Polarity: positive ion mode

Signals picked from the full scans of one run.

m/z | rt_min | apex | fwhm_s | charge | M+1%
139.989 | 0.26 | 2.0e4 | 2 | - | -
203.225 | 0.29 | 1.8e4 | 2 | 1 | 14
187.057 | 0.30 | 5.2e4 | 2 | 1 | 16
128.021 | 0.31 | 1.5e5 | 2 | - | -
110.008 | 0.31 | 7.5e4 | 2 | 1 | 12
123.040 | 0.31 | 3.7e4 | 2 | 1 | 15
242.002 | 0.31 | 3.6e4 | 1 | 1 | 27
95.060 | 0.31 | 2.3e4 | 2 | 1 | 6
169.047 | 0.31 | 2.0e4 | 1 | - | -
260.010 | 0.31 | 1.9e4 | 1 | - | -
301.039 | 0.31 | 1.8e4 | 1 | 1 | 33
141.052 | 0.31 | 1.5e4 | 1 | - | -
147.113 | 0.32 | 1.9e4 | 1 | - | -
191.077 | 0.32 | 4.3e4 | 1 | 1 | 7
304.897 | 0.32 | 3.9e4 | 2 | - | -
288.923 | 0.32 | 2.6e4 | 1 | - | -
207.051 | 0.33 | 4.2e4 | 1 | - | -
320.872 | 0.33 | 3.0e4 | 2 | - | -
343.028 | 0.33 | 3.0e4 | 1 | - | -
158.965 | 0.33 | 2.7e4 | 2 | - | -
359.003 | 0.33 | 2.1e4 | 1 | - | -
582.872 | 0.33 | 2.0e4 | 2 | - | -
258.903 | 0.33 | 1.8e5 | 1 | - | -
274.877 | 0.33 | 1.6e5 | 1 | - | -
478.840 | 0.33 | 1.5e5 | 1 | - | -
462.866 | 0.33 | 1.3e5 | 1 | 1 | 5
122.924 | 0.33 | 1.3e5 | 1 | - | -
242.929 | 0.33 | 1.1e5 | 1 | - | -
394.878 | 0.33 | 9.9e4 | 1 | 1 | 4
410.853 | 0.33 | 8.5e4 | 1 | - | -
190.913 | 0.33 | 6.9e4 | 1 | - | -
494.816 | 0.33 | 6.6e4 | 1 | - | -
446.894 | 0.33 | 6.3e4 | 2 | - | -
546.831 | 0.33 | 6.3e4 | 1 | - | -
614.816 | 0.33 | 5.7e4 | 1 | - | -
206.886 | 0.33 | 5.6e4 | 1 | - | -
530.854 | 0.33 | 5.3e4 | 1 | 1 | 6
598.843 | 0.33 | 4.8e4 | 1 | - | -
378.904 | 0.33 | 4.7e4 | 2 | - | -
682.804 | 0.33 | 4.6e4 | 1 | - | -
235.059 | 0.33 | 4.1e4 | 2 | - | -
750.793 | 0.33 | 4.1e4 | 1 | - | -
562.804 | 0.33 | 3.7e4 | 1 | - | -
630.790 | 0.33 | 3.6e4 | 1 | - | -
766.767 | 0.33 | 3.5e4 | 1 | 1 | 11
174.938 | 0.33 | 3.5e4 | 2 | - | -
698.778 | 0.33 | 3.4e4 | 1 | - | -
666.832 | 0.33 | 3.2e4 | 1 | - | -
834.756 | 0.33 | 2.9e4 | 1 | - | -
734.820 | 0.33 | 2.8e4 | 2 | - | -
818.780 | 0.33 | 2.7e4 | 1 | - | -
426.828 | 0.33 | 2.7e4 | 1 | - | -
480.840 | 0.33 | 2.6e4 | 1 | - | -
342.863 | 0.33 | 2.5e4 | 1 | - | -
514.881 | 0.33 | 2.4e4 | 2 | - | -
326.890 | 0.33 | 2.3e4 | 1 | - | -
850.731 | 0.33 | 1.9e4 | 1 | - | -
290.850 | 0.33 | 1.8e4 | 1 | - | -
886.770 | 0.33 | 1.7e4 | 1 | - | -
496.814 | 0.33 | 1.7e4 | 1 | - | -
802.808 | 0.33 | 1.7e4 | 2 | - | -
106.950 | 0.33 | 1.6e4 | 1 | - | -
714.753 | 0.33 | 1.6e4 | 1 | - | -
510.788 | 0.33 | 1.6e4 | 1 | - | -
276.875 | 0.34 | 2.1e4 | 1 | - | -
251.032 | 0.34 | 2.0e4 | 2 | - | -
222.989 | 0.34 | 5.5e4 | 1 | - | -
223.947 | 0.34 | 1.7e4 | 2 | - | -
207.015 | 0.35 | 4.7e4 | 1 | - | -
296.069 | 0.35 | 3.8e4 | 1 | - | -
191.041 | 0.35 | 3.2e4 | 1 | - | -
196.880 | 0.35 | 1.8e4 | 2 | - | -
180.904 | 0.35 | 1.6e4 | 2 | - | -
203.054 | 0.35 | 7.2e5 | 2 | 1 | 5
175.121 | 0.35 | 2.2e5 | 2 | 1 | 6
222.031 | 0.35 | 5.9e4 | 1 | - | -
206.057 | 0.35 | 4.4e4 | 2 | - | -
169.059 | 0.35 | 1.7e4 | 2 | - | -
104.108 | 0.36 | 6.2e5 | 2 | 1 | 3
184.074 | 0.36 | 3.3e5 | 1 | 1 | 4
130.050 | 0.36 | 1.6e5 | 2 | 1 | 5
84.044 | 0.36 | 1.7e4 | 2 | - | -
162.115 | 0.36 | 5.8e5 | 2 | 1 | 6
148.060 | 0.36 | 3.9e4 | 2 | 1 | 5
253.011 | 0.36 | 3.3e4 | 2 | - | -
258.113 | 0.36 | 2.4e4 | 2 | - | -
98.985 | 0.37 | 1.4e5 | 2 | - | -
543.139 | 0.37 | 1.6e4 | 2 | 1 | 15
118.086 | 0.37 | 6.7e4 | 2 | 1 | 5
527.164 | 0.37 | 3.7e4 | 2 | 1 | 16
114.067 | 0.37 | 2.5e4 | 2 | - | -
136.048 | 0.37 | 1.5e4 | 1 | - | -
170.034 | 0.37 | 1.5e4 | 2 | - | -
132.079 | 0.38 | 2.6e6 | 2 | 1 | 5
427.099 | 0.38 | 1.4e5 | 2 | 1 | 13
90.055 | 0.38 | 1.3e5 | 2 | 1 | 3
449.081 | 0.38 | 5.3e4 | 2 | - | -
465.055 | 0.38 | 3.8e4 | 2 | 1 | 14
132.345 | 0.38 | 3.6e4 | 1 | - | -
146.118 | 0.38 | 2.2e4 | 2 | - | -
487.037 | 0.38 | 1.5e4 | 2 | 1 | 12
689.220 | 0.38 | 2.7e4 | 2 | - | -
144.104 | 0.39 | 3.4e5 | 1 | 1 | 5
363.190 | 0.39 | 4.5e4 | 2 | - | -
160.136 | 0.40 | 1.7e5 | 1 | 1 | 7
152.058 | 0.40 | 4.9e4 | 2 | 1 | 6
136.061 | 0.40 | 1.7e4 | 1 | 1 | 7
277.107 | 0.40 | 2.4e4 | 2 | - | -
134.118 | 0.41 | 1.6e4 | 2 | - | -
204.126 | 0.41 | 2.3e6 | 2 | 1 | 7
204.382 | 0.41 | 4.1e4 | 2 | - | -
145.050 | 0.41 | 2.0e4 | 2 | - | -
177.958 | 0.42 | 7.2e4 | 7 | - | -
136.932 | 0.42 | 1.7e4 | 7 | - | -
265.026 | 0.43 | 2.8e4 | 6 | - | -
195.969 | 0.45 | 1.9e4 | 10 | - | -
152.058 | 0.52 | 5.5e4 | 2 | 1 | 5
174.040 | 0.52 | 1.9e4 | 2 | - | -
136.062 | 0.52 | 1.9e4 | 2 | - | -
84.960 | 0.52 | 8.3e5 | 1 | - | -
186.925 | 0.52 | 1.8e5 | 2 | - | -
232.931 | 0.52 | 9.6e4 | 2 | - | -
298.046 | 0.52 | 8.7e4 | 2 | - | -
279.096 | 0.52 | 5.8e4 | 2 | - | -
88.953 | 0.52 | 2.4e4 | 2 | - | -
160.134 | 0.53 | 2.3e4 | 2 | - | -
277.103 | 0.53 | 1.8e4 | 3 | - | -
188.024 | 0.55 | 4.0e4 | 3 | - | -
203.139 | 0.55 | 3.7e4 | 1 | - | -
174.992 | 0.55 | 9.1e4 | 3 | 1 | 4
219.020 | 0.55 | 5.6e4 | 2 | - | -
169.037 | 0.55 | 4.1e4 | 2 | - | -
346.997 | 0.55 | 2.2e4 | 2 | 1 | 9
113.964 | 0.55 | 2.1e4 | 246 | 1 | 7
159.016 | 0.55 | 1.8e4 | 2 | - | -
170.012 | 0.55 | 1.5e4 | 3 | - | -
204.126 | 0.56 | 1.9e6 | 3 | 1 | 7
204.381 | 0.56 | 3.5e4 | 2 | - | -
145.050 | 0.56 | 1.9e4 | 3 | - | -
123.056 | 0.57 | 3.7e5 | 2 | 1 | 5
265.023 | 0.57 | 1.6e4 | 6 | - | -
133.033 | 0.58 | 3.9e4 | 2 | - | -
150.059 | 0.58 | 1.9e4 | 3 | - | -
137.047 | 0.60 | 2.0e6 | 3 | 1 | 5
220.999 | 0.60 | 1.0e5 | 3 | 1 | 6
119.035 | 0.60 | 2.9e4 | 3 | - | -
137.320 | 0.60 | 1.9e4 | 2 | - | -
237.989 | 0.60 | 1.5e4 | 4 | - | -
159.029 | 0.60 | 1.3e5 | 3 | - | -
153.041 | 0.68 | 2.1e4 | 3 | 1 | 7
141.959 | 0.71 | 2.1e4 | 89 | - | -
248.149 | 0.74 | 3.7e4 | 6 | - | -
202.180 | 0.75 | 9.3e4 | 5 | 1 | 11
236.070 | 0.78 | 1.6e4 | 4 | - | -
329.029 | 0.83 | 3.2e4 | 5 | 1 | 12
267.059 | 0.84 | 5.3e4 | 4 | 1 | 9
119.049 | 0.86 | 2.6e4 | 4 | 1 | 9
136.076 | 0.86 | 7.9e4 | 4 | - | -
165.054 | 0.86 | 6.4e4 | 4 | 1 | 8
182.081 | 0.86 | 5.9e4 | 4 | 1 | 9
123.044 | 0.86 | 3.9e4 | 4 | 1 | 8
147.044 | 0.86 | 2.4e4 | 4 | - | -
266.033 | 0.86 | 2.0e4 | 4 | - | -
132.102 | 1.01 | 1.6e4 | 3 | 1 | 7
214.920 | 1.02 | 9.0e5 | 1 | 1 | 4
84.960 | 1.02 | 8.3e5 | 1 | - | -
186.925 | 1.02 | 1.9e5 | 1 | - | -
238.887 | 1.02 | 9.8e4 | 3 | - | -
88.953 | 1.02 | 2.4e4 | 1 | - | -
613.158 | 1.03 | 6.2e4 | 4 | 1 | 22
651.106 | 1.03 | 1.7e4 | 4 | 1 | 24
307.084 | 1.04 | 2.4e5 | 4 | 2 | 21
326.057 | 1.04 | 9.1e4 | 4 | 2 | 22
345.029 | 1.04 | 3.3e4 | 5 | 2 | 26
484.116 | 1.04 | 2.1e4 | 4 | 1 | 19
236.073 | 1.11 | 2.0e4 | 30 | - | -
236.070 | 1.18 | 2.3e4 | 5 | - | -
268.103 | 1.24 | 1.7e5 | 4 | 1 | 9
136.062 | 1.24 | 4.7e4 | 5 | 1 | 5
290.086 | 1.24 | 2.6e4 | 5 | - | -
110.009 | 1.27 | 1.6e4 | 186 | 1 | 16
218.142 | 1.30 | 3.7e4 | 5 | 1 | 9
306.081 | 1.45 | 2.0e4 | 7 | - | -
307.045 | 1.46 | 1.2e5 | 10 | 1 | 9
152.056 | 1.46 | 8.5e4 | 6 | 1 | 6
291.070 | 1.47 | 4.7e5 | 8 | 1 | 9
574.161 | 1.47 | 1.9e4 | 5 | 1 | 21
371.051 | 1.47 | 1.9e4 | 7 | 1 | 14
412.077 | 1.47 | 1.8e4 | 7 | - | -
159.027 | 1.47 | 1.7e4 | 9 | - | -
137.047 | 1.47 | 1.0e6 | 6 | 1 | 4
559.150 | 1.47 | 6.5e5 | 5 | 1 | 17
353.041 | 1.47 | 5.9e4 | 6 | 1 | 11
559.392 | 1.47 | 3.1e4 | 4 | 1 | 2
220.999 | 1.48 | 4.3e4 | 6 | - | -
214.920 | 1.52 | 8.4e5 | 1 | - | -
84.961 | 1.52 | 7.9e5 | 1 | - | -
474.840 | 1.52 | 1.8e5 | 2 | - | -
298.046 | 1.52 | 8.7e4 | 2 | - | -
97.992 | 1.52 | 6.7e4 | 271 | - | -
599.089 | 1.52 | 4.8e4 | 1 | - | -
316.056 | 1.52 | 3.6e4 | 1 | - | -
88.954 | 1.52 | 2.2e4 | 1 | - | -
214.090 | 1.53 | 7.1e4 | 224 | - | -
158.028 | 1.60 | 2.4e4 | 447 | - | -
173.078 | 1.66 | 2.1e4 | 5 | 1 | 6
143.998 | 1.72 | 2.0e5 | 85 | 1 | 3
236.070 | 1.72 | 2.3e4 | 5 | - | -
160.987 | 1.73 | 1.7e4 | 204 | - | -
203.034 | 1.74 | 2.2e4 | 77 | - | -
128.019 | 1.75 | 2.8e4 | 142 | - | -
273.955 | 1.76 | 2.9e4 | 98 | - | -
134.118 | 1.78 | 2.1e4 | 8 | 1 | 7
120.082 | 1.91 | 1.3e6 | 2 | 1 | 6
166.088 | 1.91 | 2.0e5 | 2 | 1 | 9
103.056 | 1.91 | 1.2e5 | 2 | 1 | 7
250.038 | 1.91 | 3.2e4 | 3 | 1 | 10
434.211 | 1.91 | 2.4e4 | 2 | 2 | 40
95.049 | 1.91 | 1.8e4 | 3 | 1 | 7
404.194 | 1.98 | 1.7e4 | 2 | 2 | 42
350.210 | 1.98 | 2.2e4 | 2 | 2 | 37
214.920 | 2.02 | 8.6e5 | 1 | 1 | 4
84.960 | 2.02 | 7.9e5 | 1 | - | -
279.097 | 2.02 | 5.6e4 | 3 | 1 | 18
88.953 | 2.02 | 2.1e4 | 2 | - | -
302.676 | 2.03 | 1.6e4 | 2 | 2 | 31
272.676 | 2.04 | 2.5e4 | 2 | - | -
403.717 | 2.10 | 4.5e4 | 2 | 2 | 40
347.862 | 2.11 | 2.1e4 | 2 | 3 | 52
217.104 | 2.11 | 2.1e5 | 2 | 1 | 6
283.651 | 2.11 | 2.9e4 | 2 | 2 | 29
220.117 | 2.11 | 2.7e4 | 2 | - | -
230.141 | 2.13 | 1.0e5 | 2 | 1 | 11
592.700 | 2.15 | 2.0e4 | 2 | - | -
423.144 | 2.15 | 1.9e4 | 2 | 2 | 64
494.086 | 2.15 | 1.6e4 | 2 | 3 | 50
409.144 | 2.16 | 2.4e4 | 2 | 2 | 40
592.900 | 2.16 | 1.7e4 | 3 | - | -
779.333 | 2.16 | 1.6e4 | 2 | 1 | 29
506.460 | 2.18 | 5.3e4 | 2 | - | -
506.259 | 2.18 | 3.9e4 | 2 | 1 | 6
632.825 | 2.18 | 3.8e4 | 2 | 1 | 5
506.663 | 2.18 | 3.6e4 | 2 | - | -
632.570 | 2.18 | 2.5e4 | 2 | 2 | 109
422.219 | 2.18 | 1.9e4 | 3 | 3 | 38
506.861 | 2.18 | 1.7e4 | 3 | - | -
207.110 | 2.20 | 2.4e4 | 2 | 1 | 9
232.157 | 2.22 | 3.2e5 | 2 | 1 | 10
386.703 | 2.22 | 2.0e4 | 2 | 2 | 44
365.213 | 2.23 | 1.7e5 | 2 | 2 | 32
384.184 | 2.23 | 2.0e4 | 2 | 2 | 33
517.261 | 2.23 | 1.9e4 | 2 | 1 | 22
430.705 | 2.24 | 4.2e5 | 2 | 2 | 39
449.679 | 2.24 | 5.3e4 | 2 | 2 | 39
300.121 | 2.24 | 5.2e4 | 2 | 3 | 38
441.695 | 2.24 | 2.0e4 | 2 | 2 | 51
430.917 | 2.24 | 1.8e4 | 2 | - | -
302.195 | 2.24 | 6.6e4 | 2 | 1 | 13
588.789 | 2.25 | 1.3e5 | 2 | 2 | 53
621.761 | 2.25 | 9.5e4 | 2 | 2 | 51
610.769 | 2.25 | 5.5e4 | 2 | 2 | 54
405.508 | 2.25 | 3.6e4 | 3 | 3 | 55
607.759 | 2.25 | 3.0e4 | 2 | 2 | 53
618.750 | 2.25 | 2.5e4 | 2 | 2 | 54
661.240 | 2.25 | 2.1e4 | 3 | 2 | 58
599.776 | 2.25 | 1.8e4 | 2 | 2 | 63
391.229 | 2.26 | 4.7e4 | 2 | 3 | 57
470.230 | 2.28 | 2.5e4 | 2 | 3 | 72
309.696 | 2.28 | 1.8e4 | 2 | 2 | 33
543.955 | 2.29 | 2.6e4 | 2 | 3 | 76
308.194 | 2.29 | 1.8e4 | 2 | 2 | 34
261.130 | 2.30 | 7.3e4 | 2 | 1 | 9
396.889 | 2.31 | 5.2e4 | 2 | 3 | 56
297.921 | 2.31 | 4.8e4 | 2 | 2 | 28
298.097 | 2.31 | 2.8e4 | 5 | 1 | 12
401.249 | 2.33 | 2.0e4 | 3 | 3 | 65
243.184 | 2.33 | 2.7e4 | 2 | - | -
188.071 | 2.34 | 2.8e5 | 2 | 1 | 9
485.359 | 2.34 | 3.8e4 | 2 | 1 | 24
118.065 | 2.34 | 2.2e4 | 3 | 1 | 8
430.726 | 2.34 | 1.5e4 | 2 | 2 | 45
146.060 | 2.34 | 3.3e4 | 2 | - | -
543.258 | 2.38 | 2.1e4 | 2 | 2 | 57
577.260 | 2.38 | 2.9e4 | 2 | 1 | 24
513.255 | 2.42 | 2.0e4 | 2 | 2 | 48
282.834 | 2.43 | 7.9e4 | 2 | 1 | 2
423.747 | 2.43 | 5.2e4 | 2 | 2 | 46
464.571 | 2.43 | 1.7e4 | 2 | 3 | 70
305.158 | 2.44 | 3.8e4 | 2 | 1 | 12
475.917 | 2.44 | 1.7e4 | 2 | 3 | 74
480.278 | 2.46 | 2.2e4 | 3 | 3 | 76
687.315 | 2.46 | 2.2e4 | 2 | 2 | 66
458.583 | 2.48 | 4.7e4 | 2 | 3 | 66
370.211 | 2.49 | 2.3e4 | 2 | 3 | 60
554.808 | 2.49 | 1.7e4 | 2 | 2 | 56
490.780 | 2.50 | 1.6e4 | 3 | 2 | 62
379.712 | 2.51 | 3.1e4 | 2 | 2 | 38
501.771 | 2.51 | 1.7e4 | 3 | 2 | 48
214.920 | 2.52 | 9.2e5 | 1 | 1 | 4
84.961 | 2.52 | 7.9e5 | 1 | - | -
186.925 | 2.52 | 1.7e5 | 1 | - | -
362.890 | 2.52 | 3.0e4 | 3 | - | -
316.056 | 2.52 | 2.3e4 | 1 | - | -
445.242 | 2.52 | 2.0e4 | 2 | 3 | 78
391.553 | 2.52 | 1.6e4 | 2 | 3 | 63
585.374 | 2.52 | 1.5e4 | 2 | 1 | 25
653.301 | 2.53 | 1.8e4 | 2 | 2 | 70
510.585 | 2.54 | 1.2e5 | 2 | 3 | 80
765.369 | 2.54 | 2.2e4 | 2 | 2 | 75
523.233 | 2.54 | 1.7e4 | 2 | 3 | 81
130.160 | 2.55 | 1.0e5 | 2 | 1 | 7
327.200 | 2.56 | 1.9e4 | 2 | 1 | 14
349.184 | 2.56 | 3.6e4 | 2 | 1 | 13
828.090 | 2.61 | 2.3e4 | 3 | 3 | 76
709.794 | 2.61 | 2.2e4 | 2 | 1 | 8
709.936 | 2.61 | 3.0e4 | 3 | - | -
710.078 | 2.61 | 2.8e4 | 2 | - | -
710.220 | 2.61 | 2.2e4 | 3 | - | -
827.921 | 2.61 | 1.6e4 | 3 | 3 | 150
316.212 | 2.62 | 2.4e5 | 2 | 1 | 13
207.149 | 2.62 | 2.2e4 | 3 | 1 | 13
466.251 | 2.62 | 2.1e4 | 2 | 2 | 43
516.777 | 2.63 | 1.9e5 | 2 | 2 | 43
357.504 | 2.63 | 3.7e4 | 2 | 3 | 50
430.264 | 2.63 | 3.6e4 | 2 | 1 | 19
535.749 | 2.63 | 3.1e4 | 2 | 2 | 51
590.257 | 2.63 | 2.9e4 | 2 | 1 | 25
527.766 | 2.63 | 1.8e4 | 2 | 2 | 48
587.586 | 2.64 | 1.6e4 | 2 | 2 | 36
404.486 | 2.64 | 1.6e4 | 2 | 2 | 42
351.701 | 2.64 | 5.7e4 | 3 | 2 | 35
395.215 | 2.66 | 5.4e4 | 3 | 2 | 38
308.185 | 2.66 | 2.0e4 | 3 | 2 | 35
393.208 | 2.67 | 2.4e4 | 2 | - | -
388.253 | 2.67 | 2.2e4 | 2 | 1 | 15
397.227 | 2.68 | 4.0e4 | 2 | 2 | 37
397.478 | 2.68 | 3.0e4 | 2 | - | -
529.299 | 2.69 | 3.6e4 | 2 | 3 | 81
433.193 | 2.69 | 2.5e4 | 2 | 3 | 68
543.616 | 2.69 | 2.2e4 | 2 | 3 | 90
554.034 | 2.70 | 7.6e4 | 2 | 1 | 3
553.783 | 2.70 | 6.3e4 | 3 | 2 | 75
738.041 | 2.70 | 3.1e4 | 2 | 3 | 116
554.534 | 2.70 | 2.2e4 | 2 | - | -
563.523 | 2.70 | 1.5e4 | 2 | - | -
646.592 | 2.71 | 2.6e4 | 2 | - | -
646.338 | 2.71 | 1.8e4 | 2 | 2 | 102
546.290 | 2.73 | 3.6e4 | 3 | 2 | 57
511.760 | 2.73 | 1.9e4 | 2 | - | -
511.507 | 2.73 | 1.7e4 | 2 | 2 | 67
395.711 | 2.74 | 1.6e4 | 2 | 2 | 41
556.299 | 2.75 | 9.1e4 | 2 | 3 | 85
833.939 | 2.75 | 1.7e4 | 2 | 2 | 87
432.280 | 2.75 | 3.1e4 | 2 | 1 | 17
437.235 | 2.75 | 2.3e4 | 2 | 1 | 16
599.389 | 2.76 | 2.8e4 | 3 | 1 | 28
343.129 | 2.77 | 1.8e4 | 3 | 1 | 15
397.227 | 2.78 | 2.9e4 | 3 | 2 | 43
615.298 | 2.80 | 3.8e4 | 2 | 2 | 58
481.261 | 2.83 | 1.7e4 | 2 | - | -
476.305 | 2.84 | 2.9e4 | 2 | 1 | 19
649.301 | 2.84 | 2.4e4 | 3 | - | -
649.133 | 2.84 | 2.3e4 | 3 | 3 | 89
778.960 | 2.84 | 1.7e4 | 3 | - | -
721.275 | 2.84 | 1.7e4 | 2 | 2 | 68
556.687 | 2.84 | 1.6e4 | 2 | - | -
778.757 | 2.84 | 1.5e4 | 3 | - | -
235.181 | 2.85 | 3.3e5 | 2 | 1 | 13
513.612 | 2.85 | 2.1e4 | 2 | 3 | 78
510.941 | 2.86 | 1.5e5 | 2 | 3 | 75
765.906 | 2.86 | 4.5e4 | 2 | 2 | 77
523.590 | 2.86 | 2.8e4 | 2 | 3 | 122
452.252 | 2.87 | 4.3e4 | 2 | 2 | 47
643.817 | 2.87 | 1.7e4 | 2 | 2 | 48
393.200 | 2.88 | 3.3e4 | 3 | 2 | 37
393.452 | 2.88 | 2.8e4 | 3 | - | -
623.063 | 2.88 | 1.7e4 | 2 | - | -
749.169 | 2.88 | 1.7e4 | 3 | 3 | 69
500.281 | 2.90 | 3.9e4 | 2 | 2 | 47
706.875 | 2.90 | 1.8e4 | 3 | 2 | 44
520.332 | 2.91 | 2.6e4 | 2 | 1 | 20
423.259 | 2.92 | 1.8e4 | 2 | 2 | 47
577.298 | 2.93 | 1.8e4 | 3 | 1 | 30
627.673 | 2.93 | 1.6e4 | 3 | 3 | 102
471.259 | 2.93 | 3.1e4 | 3 | - | -
471.009 | 2.93 | 2.9e4 | 3 | 2 | 52
400.241 | 2.95 | 2.0e4 | 2 | 3 | 63
599.848 | 2.95 | 2.0e4 | 3 | 2 | 66
564.358 | 2.97 | 2.4e4 | 2 | 1 | 21
761.145 | 2.98 | 7.4e4 | 2 | 2 | 49
761.393 | 2.98 | 6.4e4 | 2 | 1 | 5
609.117 | 2.98 | 5.1e4 | 3 | - | -
609.319 | 2.98 | 4.7e4 | 2 | - | -
760.896 | 2.98 | 4.1e4 | 3 | 1 | 43
608.917 | 2.98 | 3.2e4 | 2 | 1 | 18
609.520 | 2.98 | 2.7e4 | 3 | - | -
770.633 | 2.98 | 1.7e4 | 2 | 2 | 54
628.334 | 2.99 | 3.8e4 | 2 | 1 | 5
628.080 | 2.99 | 2.3e4 | 2 | 2 | 112
459.478 | 3.00 | 4.8e4 | 3 | - | -
